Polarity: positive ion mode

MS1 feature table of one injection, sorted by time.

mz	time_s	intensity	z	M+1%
520.488	964	2.8e1	-	-
535.506	964	2.2e1	-	-
443.339	964	2.1e1	-	-
171.150	964	1.0e1	-	-
492.456	965	1.2e1	-	-
165.996	965	1.1e1	-	-
582.594	965	4.9e1	-	-
512.525	965	4.1e1	-	-
574.536	965	3.9e1	-	-
617.587	965	3.3e1	-	-
656.615	965	3.0e1	-	-
642.600	965	3.0e1	-	-
663.662	965	2.9e1	-	-
534.498	965	2.9e1	-	-
223.997	965	2.9e1	-	-
589.548	965	2.6e1	-	-
668.623	965	2.2e1	-	-
702.693	965	2.1e1	-	-
102.128	965	1.7e1	-	-
554.568	966	4.8e1	-	-
630.607	966	3.9e1	-	-
182.968	966	3.9e1	-	-
631.601	966	2.8e1	-	-
673.652	966	1.8e1	-	-
663.460	966	1.8e1	-	-
528.434	966	1.6e1	-	-
124.092	966	1.1e1	-	-
569.593	966	2.9e1	-	-
601.542	966	2.8e1	-	-
659.620	966	2.0e1	-	-
646.640	967	4.9e1	-	-
536.518	967	4.0e1	-	-
644.613	967	3.7e1	-	-
621.620	967	3.5e1	-	-
628.572	967	3.3e1	-	-
525.522	967	2.3e1	-	-
472.478	967	1.3e1	-	-
678.689	967	3.5e1	-	-
595.595	967	3.5e1	-	-
546.502	967	2.6e1	-	-
651.671	967	2.5e1	-	-
927.253	967	1.9e1	-	-
677.693	967	1.7e1	-	-
571.488	967	1.5e1	-	-
424.366	967	1.2e1	-	-
140.999	968	4.0e1	-	-
567.568	968	3.9e1	-	-
591.572	968	3.1e1	-	-
704.714	968	2.9e1	-	-
549.520	968	2.5e1	-	-
556.585	968	2.3e1	-	-
399.316	968	2.1e1	-	-
716.708	968	1.6e1	-	-
550.542	968	4.9e1	-	-
406.334	968	3.7e1	-	-
647.636	968	3.3e1	-	-
690.692	968	3.3e1	-	-
661.641	968	2.6e1	-	-
555.568	968	2.5e1	-	-
570.608	968	2.2e1	-	-
667.705	968	2.0e1	-	-
339.353	968	1.9e1	-	-
371.282	968	1.8e1	-	-
136.027	968	1.7e1	-	-
598.639	968	1.6e1	-	-
721.743	968	1.3e1	-	-
732.762	968	1.1e1	-	-
607.605	969	3.9e1	-	-
623.627	969	3.5e1	-	-
619.589	969	3.1e1	-	-
637.641	969	3.1e1	-	-
401.294	969	2.9e1	-	-
603.565	969	2.9e1	-	-
615.568	969	2.7e1	-	-
654.601	969	1.6e1	-	-
720.737	969	1.5e1	-	-
624.660	969	3.1e1	-	-
609.623	969	3.0e1	-	-
569.580	969	2.8e1	-	-
716.722	969	1.7e1	-	-
653.694	969	1.5e1	-	-
548.522	970	3.8e1	-	-
658.634	970	3.5e1	-	-
146.987	970	3.4e1	-	-
182.197	970	3.2e1	-	-
496.499	970	2.3e1	-	-
572.535	970	2.3e1	-	-
633.621	970	2.3e1	-	-
511.506	970	1.8e1	-	-
480.476	970	1.6e1	-	-
546.510	970	2.9e1	-	-
672.649	970	2.2e1	-	-
143.965	971	4.1e1	-	-
526.545	971	3.7e1	-	-
688.672	971	3.1e1	-	-
715.203	971	2.1e1	-	-
487.375	971	1.9e1	-	-
705.702	971	1.8e1	-	-
519.473	971	1.4e1	-	-
641.574	971	1.3e1	-	-
492.447	971	1.3e1	-	-
712.678	971	1.2e1	-	-
610.636	971	4.4e1	-	-
630.603	971	3.9e1	-	-
512.525	971	3.1e1	-	-
642.615	971	2.3e1	-	-
626.653	971	2.2e1	-	-
556.456	971	1.8e1	-	-
489.348	971	1.7e1	-	-
585.509	971	1.7e1	-	-
718.730	971	1.7e1	-	-
641.598	971	1.6e1	-	-
483.477	971	1.3e1	-	-
681.711	971	1.1e1	-	-
215.131	971	1.1e1	-	-
184.988	972	4.2e1	-	-
638.653	972	4.1e1	-	-
319.303	972	4.0e1	1	30
664.681	972	3.8e1	-	-
577.555	972	3.6e1	-	-
186.983	972	3.1e1	-	-
243.889	972	2.9e1	-	-
656.628	972	2.4e1	-	-
310.321	972	2.2e1	-	-
611.631	972	1.7e1	-	-
494.476	972	1.6e1	-	-
143.000	972	1.1e1	-	-
550.534	972	4.9e1	-	-
616.586	972	4.4e1	-	-
182.972	972	3.5e1	-	-
692.715	972	2.6e1	-	-
498.512	972	2.3e1	-	-
407.335	972	1.9e1	-	-
611.531	972	1.4e1	-	-
500.518	972	1.4e1	-	-
658.521	972	1.4e1	-	-
399.311	973	2.2e1	-	-
217.112	973	2.1e1	-	-
650.663	973	4.9e1	-	-
593.579	973	4.6e1	-	-
548.518	973	4.1e1	-	-
553.563	973	3.3e1	-	-
506.479	973	2.2e1	-	-
484.487	973	2.0e1	-	-
186.989	973	1.9e1	-	-
101.011	973	1.1e1	-	-
184.992	974	4.7e1	-	-
628.583	974	2.9e1	-	-
149.945	974	1.0e1	-	-
630.597	974	4.9e1	-	-
536.524	974	4.2e1	-	-
581.590	974	3.6e1	-	-
664.669	974	3.5e1	-	-
589.556	974	3.3e1	-	-
614.557	974	3.1e1	-	-
182.193	974	2.6e1	-	-
571.492	974	2.0e1	-	-
532.488	974	1.9e1	-	-
498.398	974	1.3e1	-	-
710.663	974	1.2e1	-	-
514.534	975	1.8e1	-	-
928.260	975	1.2e1	-	-
631.598	975	3.2e1	-	-
586.534	975	2.7e1	-	-
141.991	975	2.3e1	-	-
102.131	975	2.1e1	-	-
112.092	975	2.0e1	-	-
513.524	975	1.3e1	-	-
636.653	976	4.8e1	-	-
565.546	976	3.7e1	-	-
662.667	976	3.6e1	-	-
508.491	976	3.0e1	-	-
583.597	976	2.7e1	-	-
633.156	976	2.6e1	-	-
549.528	976	2.5e1	-	-
512.529	976	2.3e1	-	-
587.536	976	2.3e1	-	-
616.582	976	4.3e1	-	-
540.559	976	4.2e1	1	37
704.721	976	2.3e1	-	-
730.701	976	1.5e1	-	-
715.220	976	1.2e1	-	-
660.500	976	9.3e0	-	-
646.626	977	3.9e1	-	-
666.672	977	3.5e1	-	-
520.496	977	2.8e1	-	-
691.704	977	1.9e1	-	-
634.637	977	4.9e1	-	-
624.642	977	4.1e1	-	-
434.332	977	1.9e1	-	-
391.299	977	1.7e1	-	-
648.653	978	4.7e1	-	-
617.588	978	3.5e1	-	-
678.686	978	3.2e1	-	-
665.687	978	1.8e1	-	-
105.958	978	1.8e1	-	-
485.389	978	1.5e1	-	-
610.628	978	4.8e1	-	-
676.691	978	2.8e1	-	-
572.514	978	2.6e1	-	-
546.513	978	2.2e1	-	-
494.469	978	1.9e1	-	-
452.399	978	1.6e1	-	-
482.491	978	1.4e1	-	-
170.104	978	1.3e1	-	-
595.601	979	4.3e1	-	-
540.550	979	3.7e1	-	-
670.630	979	3.0e1	-	-
413.275	979	2.6e1	-	-
537.527	979	2.5e1	-	-
243.890	979	2.3e1	-	-
406.336	979	4.2e1	-	-
630.604	979	3.9e1	-	-
577.546	979	3.6e1	-	-
652.679	979	2.9e1	-	-
628.590	979	2.6e1	-	-
103.957	979	2.4e1	-	-
557.476	979	1.7e1	-	-
558.509	979	1.7e1	-	-
679.461	979	1.4e1	-	-
591.569	980	4.1e1	-	-
522.512	980	3.2e1	-	-
637.646	980	2.4e1	-	-
716.703	980	1.9e1	-	-
528.420	980	1.5e1	-	-
518.468	980	1.4e1	-	-
699.587	980	1.2e1	-	-
410.367	980	1.1e1	-	-
574.531	980	3.8e1	-	-
536.530	980	3.7e1	-	-
645.616	980	3.5e1	-	-
143.965	980	3.3e1	-	-
508.500	980	2.6e1	-	-
678.698	980	2.4e1	-	-
627.565	980	1.8e1	-	-
217.109	981	2.7e1	-	-
612.556	981	2.2e1	-	-
927.242	981	1.8e1	-	-
489.337	981	1.5e1	-	-
505.457	981	1.2e1	-	-
124.092	981	1.1e1	-	-
603.562	981	3.7e1	-	-
688.683	981	3.3e1	-	-
563.530	981	3.1e1	-	-
560.523	981	2.9e1	-	-
103.960	981	2.6e1	-	-
664.475	981	1.1e1	-	-
538.532	982	4.2e1	-	-
618.592	982	4.2e1	-	-
642.607	982	3.1e1	-	-
380.343	982	1.1e1	-	-
453.778	982	1.1e1	-	-
619.590	982	3.1e1	-	-
600.550	982	2.9e1	-	-
496.489	982	2.4e1	-	-
445.322	982	2.4e1	-	-
182.973	982	2.3e1	-	-
584.500	982	2.1e1	-	-
482.474	982	2.0e1	-	-
561.520	982	1.9e1	-	-
927.264	982	1.5e1	-	-
145.961	982	1.4e1	-	-
100.013	982	1.3e1	-	-
575.403	982	1.1e1	-	-
634.634	983	4.9e1	-	-
562.540	983	4.9e1	-	-
520.488	983	2.8e1	-	-
525.526	983	2.6e1	-	-
589.561	983	2.2e1	-	-
484.503	983	2.0e1	-	-
686.667	983	1.8e1	-	-
532.495	983	1.8e1	-	-
596.612	983	4.8e1	-	-
676.670	983	4.4e1	-	-
526.540	983	3.7e1	-	-
537.514	983	2.8e1	-	-
670.633	983	2.7e1	-	-
498.513	983	2.5e1	-	-
142.104	983	1.0e1	-	-
582.595	984	4.9e1	-	-
618.611	984	4.2e1	-	-
569.583	984	3.1e1	-	-
549.516	984	2.8e1	-	-
575.541	984	2.1e1	-	-
339.351	984	2.0e1	-	-
511.498	984	1.7e1	-	-
746.572	984	1.0e1	-	-
588.548	984	4.3e1	-	-
605.586	984	3.6e1	-	-
644.618	984	3.3e1	-	-
638.666	984	3.1e1	-	-
628.585	984	3.0e1	-	-
690.696	984	2.9e1	-	-
510.509	984	2.9e1	-	-
641.573	984	1.9e1	-	-
468.385	984	1.1e1	-	-
139.993	985	4.1e1	-	-
638.655	985	3.9e1	-	-
658.632	985	3.7e1	-	-
652.674	985	3.5e1	-	-
563.540	985	2.8e1	-	-
560.517	985	2.6e1	-	-
688.673	985	2.2e1	-	-
494.476	985	2.0e1	-	-
518.467	985	1.3e1	-	-
662.665	985	4.0e1	-	-
674.657	985	3.0e1	-	-
556.590	985	2.3e1	-	-
535.505	985	2.3e1	-	-
719.558	985	1.9e1	-	-
712.690	985	1.7e1	-	-
528.553	985	1.6e1	-	-
407.333	985	1.6e1	-	-
543.473	985	1.5e1	-	-
102.078	985	1.4e1	-	-
182.194	986	3.1e1	-	-
623.639	986	2.9e1	-	-
341.276	986	1.9e1	-	-
336.326	986	1.9e1	-	-
371.285	986	1.8e1	-	-
500.521	986	1.5e1	-	-
335.285	986	1.4e1	-	-
619.598	986	3.4e1	-	-
313.240	986	3.1e1	-	-
600.539	986	2.8e1	-	-
617.600	986	2.8e1	-	-
534.515	986	2.8e1	-	-
611.644	986	1.8e1	-	-
636.655	987	4.3e1	-	-
539.537	987	2.8e1	-	-
587.522	987	2.3e1	-	-
186.985	987	1.6e1	-	-
147.941	987	1.4e1	-	-
593.577	987	4.3e1	-	-
548.520	987	3.4e1	-	-
635.631	987	2.9e1	-	-
649.649	987	2.8e1	-	-
385.297	987	2.7e1	-	-
672.637	987	2.6e1	-	-
696.659	987	2.1e1	-	-
112.092	987	1.8e1	-	-
681.643	987	1.8e1	-	-
763.533	987	1.5e1	-	-
552.556	988	4.8e1	-	-
642.602	988	2.7e1	-	-
637.646	988	2.5e1	-	-
689.684	988	2.1e1	-	-
141.963	988	1.9e1	-	-
718.721	988	1.6e1	-	-
470.473	988	1.3e1	-	-
538.532	988	4.4e1	-	-
535.497	988	2.9e1	-	-
561.528	988	2.7e1	-	-
663.484	988	1.8e1	-	-
507.480	988	1.8e1	-	-
794.569	988	1.5e1	-	-
607.609	989	4.2e1	-	-
605.578	989	3.9e1	-	-
522.512	989	3.3e1	-	-
545.477	989	1.7e1	-	-
170.097	989	1.0e1	-	-
604.591	989	4.8e1	-	-
536.522	989	4.7e1	-	-
630.591	989	3.5e1	-	-
575.541	989	3.0e1	-	-
560.524	989	2.8e1	-	-
487.375	989	2.4e1	-	-
539.554	989	1.9e1	-	-
141.988	989	1.8e1	-	-
250.181	989	1.5e1	-	-
707.506	989	1.5e1	-	-
542.458	989	1.3e1	-	-
410.362	989	1.1e1	-	-
570.462	990	2.1e1	-	-
750.556	990	1.9e1	-	-
680.619	990	1.0e1	-	-
593.587	990	4.5e1	-	-
590.577	990	4.2e1	-	-
705.547	990	3.5e1	-	-
601.545	990	2.7e1	-	-
600.550	990	2.4e1	-	-
512.526	990	2.4e1	-	-
667.581	990	1.5e1	-	-
485.371	990	1.5e1	-	-
582.604	991	4.9e1	-	-
666.692	991	3.1e1	-	-
429.318	991	2.4e1	-	-
659.621	991	2.2e1	-	-
656.579	991	3.8e1	-	-
652.664	991	3.6e1	-	-
676.661	991	3.5e1	-	-
565.555	991	3.5e1	-	-
217.111	991	2.4e1	-	-
647.633	991	2.2e1	-	-
643.599	991	1.9e1	-	-
512.408	991	1.2e1	-	-
357.267	992	4.3e1	-	-
625.214	992	4.1e1	-	-
631.587	992	3.0e1	-	-
644.610	992	2.7e1	-	-
